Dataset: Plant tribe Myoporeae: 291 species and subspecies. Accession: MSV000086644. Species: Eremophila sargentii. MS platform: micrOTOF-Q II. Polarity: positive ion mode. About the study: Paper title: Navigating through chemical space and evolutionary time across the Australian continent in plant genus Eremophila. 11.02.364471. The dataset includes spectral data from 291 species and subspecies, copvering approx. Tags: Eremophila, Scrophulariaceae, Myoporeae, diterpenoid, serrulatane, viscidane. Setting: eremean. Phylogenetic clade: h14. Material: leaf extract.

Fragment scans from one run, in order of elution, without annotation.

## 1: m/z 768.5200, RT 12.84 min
- 376.2592:1000
- 377.2614:248
- 393.2845:763
- 393.4521:31
- 394.2878:233

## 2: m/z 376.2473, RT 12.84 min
- 208.1444:68
- 209.1322:245
- 218.1302:149
- 219.1111:69
- 274.1928:53
- 275.1797:126
- 276.1815:75
- 292.2005:756
- 293.1841:626
- 294.1865:148
- 302.1847:1000
- 303.1917:322
- 358.2528:166
- 359.2484:61

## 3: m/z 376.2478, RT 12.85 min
- 126.0507:66
- 208.1536:80
- 209.1290:343
- 210.1262:68
- 218.1227:94
- 219.1355:67
- 219.1867:38
- 275.1754:166
- 292.2012:649
- 293.1894:717
- 294.1929:106
- 302.1863:1000
- 303.1929:191
- 304.1960:51
- 358.2449:112
- 359.2546:67

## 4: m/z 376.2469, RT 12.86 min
- 85.0636:53
- 125.0740:42
- 208.1392:44
- 209.1288:255
- 210.1228:104
- 218.1281:149
- 219.1158:98
- 274.1924:63
- 275.1744:107
- 276.1809:55
- 292.2025:594
- 293.1878:681
- 294.1885:158
- 302.1886:1000
- 303.1852:234
- 358.2491:244
- 359.2464:44

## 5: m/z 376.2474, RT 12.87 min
- 126.0525:58
- 208.1473:53
- 209.1279:647
- 210.1281:88
- 218.1258:71
- 219.1104:93
- 275.1730:200
- 292.2025:829
- 293.1878:937
- 294.1884:178
- 302.1854:1000
- 303.1930:208
- 358.2504:168
- 359.2495:53

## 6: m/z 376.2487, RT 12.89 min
- 125.0848:55
- 208.1405:83
- 209.1274:303
- 210.1201:68
- 218.1309:162
- 219.1303:68
- 220.1418:46
- 265.1802:51
- 274.1904:58
- 275.1825:201
- 291.1700:42
- 292.2019:663
- 293.1831:775
- 294.1884:185
- 302.1872:1000
- 303.1859:340
- 311.1921:51
- 358.2451:196

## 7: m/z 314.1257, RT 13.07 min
- 103.0535:179
- 131.0489:1000
- 132.0526:109

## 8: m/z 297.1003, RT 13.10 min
- 103.0529:168
- 104.0554:62
- 107.0510:40
- 131.0493:1000
- 132.0525:118

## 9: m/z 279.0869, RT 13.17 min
- 103.0537:300
- 131.0489:1000
- 132.0517:101

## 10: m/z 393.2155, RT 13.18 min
- 83.0520:95
- 95.0485:116
- 98.0645:65
- 105.0373:85
- 107.0867:56
- 113.1221:63
- 119.0814:85
- 133.1008:86
- 165.0839:52
- 175.1469:67
- 191.1409:157
- 201.1255:89
- 202.1298:76
- 209.1580:64
- 219.1368:131
- 237.1500:103
- 255.1388:62
- 257.1118:51
- 297.1744:76
- 298.1712:58
- 302.1959:72
- 376.2594:1000
- 377.2579:276

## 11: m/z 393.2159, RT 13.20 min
- 67.0528:180
- 83.0479:162
- 95.0518:278
- 100.0971:89
- 113.0938:107
- 119.0870:139
- 131.0505:138
- 133.1013:158
- 137.0964:60
- 159.1160:76
- 173.1307:59
- 175.1496:163
- 187.1402:69
- 191.1420:513
- 200.0007:82
- 201.1303:345
- 202.1323:73
- 219.1360:390
- 219.1940:62
- 233.1496:84
- 234.1583:74
- 234.1900:67
- 235.2056:63
- 237.1457:82
- 255.1556:183
- 257.0749:72
- 279.2164:84
- 290.0815:90
- 293.2138:73
- 297.1730:284
- 298.1768:61
- 302.2213:92
- 315.1859:74
- 375.2303:63
- 376.2594:1000
- 377.2638:257

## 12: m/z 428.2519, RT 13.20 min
- 67.0544:97
- 95.0472:667
- 95.0850:236
- 113.0956:456
- 119.0866:188
- 123.1160:109
- 133.1018:177
- 173.1326:150
- 174.1333:97
- 175.1488:280
- 176.1538:79
- 177.1241:92
- 191.1446:626
- 192.1504:99
- 193.1582:103
- 201.1254:1000
- 202.1287:123
- 203.1434:118
- 213.1367:89
- 219.1371:295
- 231.1455:90
- 237.1505:330
- 241.1965:148
- 247.1299:141
- 251.1616:245
- 255.1606:145
- 265.1465:94
- 269.1881:229
- 281.1813:94
- 297.1751:623
- 298.1836:163
- 315.1943:441
- 333.2037:198
- 357.2152:87
- 375.2217:351
- 376.2196:177

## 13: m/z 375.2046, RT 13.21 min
- 67.0543:248
- 83.0488:777
- 95.0486:1000
- 95.0834:217
- 96.0538:185
- 113.0945:92
- 119.0850:178
- 121.0975:81
- 123.0444:93
- 133.1007:182
- 135.1175:92
- 173.1289:93
- 175.0729:86
- 175.1089:88
- 175.1529:128
- 177.1226:104
- 191.1422:383
- 192.1504:88
- 201.1288:585
- 202.1394:182
- 203.1301:78
- 207.1412:73
- 209.1472:111
- 219.1404:77
- 229.1152:101
- 241.2007:164
- 255.1758:85
- 259.1773:137
- 269.1968:148
- 292.2018:82
- 297.1813:92
- 302.1839:123
- 315.1956:334
- 315.2544:75
- 333.2062:119
- 333.2377:133

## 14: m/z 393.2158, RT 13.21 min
- 67.0530:97
- 83.0499:145
- 93.0697:70
- 95.0486:716
- 109.0943:75
- 113.0626:77
- 113.0911:90
- 119.0605:69
- 119.0839:210
- 133.1004:381
- 147.0915:96
- 173.1308:128
- 175.1492:320
- 191.1425:716
- 192.1461:94
- 193.1553:77
- 201.1297:439
- 202.1270:93
- 203.1435:148
- 209.1527:159
- 210.1508:102
- 219.1369:555
- 220.1375:173
- 231.1382:82
- 233.1489:77
- 237.1472:200
- 251.1618:107
- 255.1567:192
- 297.1689:659
- 297.2682:86
- 298.1594:92
- 315.1885:188
- 316.1896:82
- 376.2579:1000
- 377.2666:391
- 378.2836:91

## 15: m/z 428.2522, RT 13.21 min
- 67.0534:101
- 83.0471:121
- 95.0473:795
- 113.0965:700
- 114.1003:96
- 119.0850:217
- 123.1147:101
- 133.1020:246
- 135.0794:101
- 173.1314:169
- 175.1477:319
- 177.1255:167
- 191.1434:610
- 193.1555:188
- 201.1274:1000
- 202.1309:178
- 203.1418:233
- 213.1220:118
- 219.1387:654
- 220.1429:110
- 231.1378:133
- 233.1483:114
- 237.1476:432
- 241.1987:143
- 245.1542:112
- 251.1648:124
- 255.1600:228
- 269.1858:255
- 297.1755:819
- 298.1835:169
- 315.1946:495
- 316.2013:106
- 333.2033:237
- 357.2016:184
- 375.2177:494
- 376.2207:99

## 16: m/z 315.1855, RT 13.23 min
- 103.0542:188
- 131.0492:1000
- 132.0525:103

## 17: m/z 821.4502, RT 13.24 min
- 95.0603:31
- 113.0976:161
- 114.0990:33
- 141.0507:90
- 175.1450:75
- 201.1295:69
- 203.1389:46
- 205.1648:31
- 231.1420:69
- 237.1441:44
- 255.1641:52
- 263.1632:46
- 287.2054:33
- 297.1761:387
- 298.1751:80
- 305.2193:38
- 309.1649:286
- 310.1736:52
- 315.1892:243
- 316.1903:69
- 323.2041:63
- 333.2026:221
- 334.2177:75
- 357.2067:205
- 358.2065:56
- 375.2162:1000
- 376.2199:219
- 393.2277:352
- 394.2318:162
- 411.2343:98
- 559.5404:49

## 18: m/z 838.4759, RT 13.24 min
- 113.0938:49
- 175.1486:70
- 175.1940:30
- 205.1877:34
- 221.1686:39
- 231.1288:42
- 231.2123:33
- 237.1428:34
- 287.2101:34
- 297.1740:240
- 298.1778:83
- 309.1657:231
- 310.1788:37
- 315.1919:128
- 316.2423:57
- 323.1771:59
- 325.1655:36
- 333.2035:216
- 334.2102:47
- 357.2037:90
- 375.2146:671
- 376.2131:154
- 377.2149:54
- 393.2268:1000
- 394.2312:248
- 411.2337:689
- 412.2397:174
- 428.2623:500
- 429.2640:158
- 430.2668:34

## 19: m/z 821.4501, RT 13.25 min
- 113.0957:281
- 141.0551:53
- 175.1516:81
- 176.1529:32
- 191.1962:32
- 201.1258:119
- 202.1357:37
- 203.1401:83
- 205.1570:44
- 219.1333:40
- 231.1352:34
- 237.1459:53
- 245.1467:33
- 255.1603:62
- 265.1459:45
- 281.1738:34
- 287.1954:33
- 297.1741:487
- 298.1780:107
- 305.1679:31
- 309.1734:182
- 310.1745:47
- 315.1927:249
- 315.2625:44
- 316.1968:65
- 323.1828:77
- 333.2051:181
- 334.2148:43
- 357.2081:103
- 358.2062:42
- 375.2173:1000
- 376.2196:269
- 377.2242:40
- 393.2269:518
- 394.2329:124
- 411.2383:90

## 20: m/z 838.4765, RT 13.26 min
- 113.0976:69
- 175.1420:43
- 203.1418:45
- 205.1580:49
- 281.1732:31
- 297.1743:210
- 305.2085:34
- 309.1676:165
- 315.1913:119
- 316.1886:43
- 323.1932:48
- 333.2020:171
- 357.2067:66
- 375.2161:569
- 376.2207:158
- 393.2279:1000
- 394.2265:180
- 395.2430:39
- 411.2379:774
- 412.2410:203
- 413.2246:31
- 428.2642:417
- 429.2764:132

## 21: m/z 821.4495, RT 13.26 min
- 95.0502:32
- 113.0976:190
- 114.0985:35
- 119.0927:39
- 123.1175:35
- 175.1450:117
- 201.1350:104
- 203.1418:84
- 205.1575:57
- 219.1367:54
- 231.1384:57
- 237.1484:92
- 247.1272:37
- 251.1627:69
- 255.2026:39
- 263.1611:49
- 265.1426:45
- 291.2107:39
- 297.1752:500
- 298.1759:150
- 305.2142:83
- 309.1710:251
- 315.1900:275
- 315.3104:41
- 316.2128:40
- 323.1888:73
- 333.2059:347
- 334.2087:88
- 357.2156:132
- 358.2078:64
- 375.2164:1000
- 376.2224:228
- 377.2255:57
- 393.2260:534
- 394.2261:106
- 411.2438:62

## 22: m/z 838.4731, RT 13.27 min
- 113.0957:90
- 175.1442:38
- 203.1612:37
- 205.1563:46
- 220.1387:30
- 237.1462:33
- 248.1347:30
- 255.1558:42
- 281.1737:41
- 287.2018:33
- 297.1778:249
- 298.1702:65
- 309.1672:231
- 310.1754:35
- 315.1927:187
- 316.2047:61
- 333.2081:270
- 333.2759:78
- 334.2130:37
- 357.2111:64
- 358.2135:37
- 375.2164:657
- 376.2194:233
- 393.2301:1000
- 394.2286:192
- 411.2371:846
- 412.2371:201
- 413.2535:76
- 428.2609:468
- 429.2683:177
- 815.6418:32

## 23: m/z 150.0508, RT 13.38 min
- 77.0382:234
- 79.0532:39
- 103.0541:1000
- 104.0588:93
- 131.0480:106

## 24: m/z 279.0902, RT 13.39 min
- 103.0555:276
- 131.0481:1000
- 131.1335:30
- 132.0511:128

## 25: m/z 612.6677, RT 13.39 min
- 131.0487:1000
- 132.0515:334
- 133.0556:32
- 149.0564:51
- 297.1115:93
- 298.1163:80
- 315.1442:32
- 319.0955:314
- 319.1588:31
- 320.1032:34

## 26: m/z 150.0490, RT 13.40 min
- 77.0377:281
- 79.0557:42
- 103.0539:1000
- 104.0567:139
- 131.0496:160

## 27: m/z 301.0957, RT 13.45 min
- 131.0493:72
- 136.0161:44
- 164.0113:39
- 182.0213:185
- 197.0449:1000
- 198.0486:107
- 238.0624:243
- 239.0664:105
- 266.0579:490
- 267.0615:211
- 284.0684:257
- 285.0724:110
- 299.0916:507

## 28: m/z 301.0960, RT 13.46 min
- 131.0490:74
- 136.0156:46
- 164.0101:38
- 182.0211:207
- 197.0446:1000
- 198.0478:100
- 238.0625:132
- 239.0661:57
- 266.0571:265
- 267.0610:113
- 284.0674:131
- 285.0716:56
- 299.0909:251

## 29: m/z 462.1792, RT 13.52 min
- 91.0542:188
- 103.0589:222
- 107.0507:135
- 121.0673:270
- 131.0492:676
- 149.0596:1000
- 150.0664:103
- 164.0553:69
- 177.0451:48
- 181.1017:455
- 182.1100:91
- 192.0886:65
- 205.1005:132
- 215.0887:70
- 233.0963:526
- 234.0990:101
- 261.0931:196
- 262.0936:94
- 279.1099:81

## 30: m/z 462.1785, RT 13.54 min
- 91.0541:270
- 103.0544:247
- 107.0484:281
- 121.0639:257
- 131.0515:556
- 132.0507:70
- 149.0597:1000
- 150.0602:71
- 167.0671:41
- 181.1015:775
- 182.1066:118
- 205.1038:45
- 215.0861:59
- 219.8360:45
- 233.0975:409
- 234.0956:180
- 243.0748:72
- 248.1109:42
- 261.0931:266
- 262.0948:112
- 267.0577:45
- 279.1074:155

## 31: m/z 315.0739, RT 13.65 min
- 103.0539:130
- 131.0491:1000
- 132.0523:111

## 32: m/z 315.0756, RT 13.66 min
- 103.0547:116
- 131.0488:1000
- 132.0518:117
- 254.0609:39
- 300.0661:37

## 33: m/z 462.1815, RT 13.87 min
- 91.0532:74
- 107.0430:58
- 121.0618:48
- 131.0490:1000
- 132.0467:53
- 149.0592:172
- 178.0940:42
- 181.1035:92
- 233.0973:118
- 249.1145:46
- 261.0866:66
- 279.0931:47
- 287.0785:45

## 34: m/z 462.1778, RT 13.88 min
- 71.0460:39
- 91.0549:39
- 91.0713:46
- 93.1084:38
- 103.0528:103
- 109.1111:35
- 131.0473:1000
- 132.0529:89
- 149.0547:144
- 181.0977:63
- 193.0980:40
- 233.0931:164
- 241.9892:38
- 249.0885:39
- 261.0869:91
- 266.1071:42
- 279.1029:47

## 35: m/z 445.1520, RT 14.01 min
- 79.0546:45
- 103.0554:76
- 107.0489:86
- 131.0491:1000
- 132.0525:128
- 149.0596:235
- 150.0596:37
- 181.0980:42
- 205.1047:38
- 233.0981:100
- 261.0894:61

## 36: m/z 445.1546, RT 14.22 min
- 77.0456:32
- 79.0528:34
- 79.0720:33
- 91.0554:52
- 103.0565:77
- 107.0466:205
- 121.0592:39
- 131.0482:1000
- 132.0484:117
- 149.0609:168
- 150.0619:41
- 179.1522:38
- 181.1012:80
- 233.0947:116
- 243.0709:33
- 261.0831:115
- 262.1133:34
- 279.1011:38
- 323.1027:38

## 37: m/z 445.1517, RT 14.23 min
- 103.0561:76
- 107.0470:101
- 131.0483:1000
- 132.0524:148
- 149.0585:194
- 149.0963:41
- 233.0950:70
- 261.0885:83

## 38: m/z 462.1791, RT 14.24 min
- 68.9895:32
- 87.0564:43
- 91.0559:77
- 103.0523:122
- 107.0507:94
- 121.0622:33
- 123.1198:35
- 131.0488:1000
- 132.0522:107
- 149.0586:662
- 150.0636:104
- 181.1031:235
- 205.0973:72
- 233.0961:353
- 234.0959:84
- 251.1032:67
- 261.0897:249
- 262.0949:124
- 279.1445:53
- 283.1972:33
- 357.1342:36

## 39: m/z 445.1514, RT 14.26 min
- 103.0541:134
- 107.0473:68
- 131.0495:1000
- 132.0535:102
- 149.0599:93
- 233.0963:31
- 261.0884:54

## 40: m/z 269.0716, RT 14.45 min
- 67.0475:306
- 103.0544:205
- 131.0491:507
- 155.1049:205
- 165.0176:1000
- 167.0308:843
- 226.0610:351
- 254.0601:381
- 254.1257:216
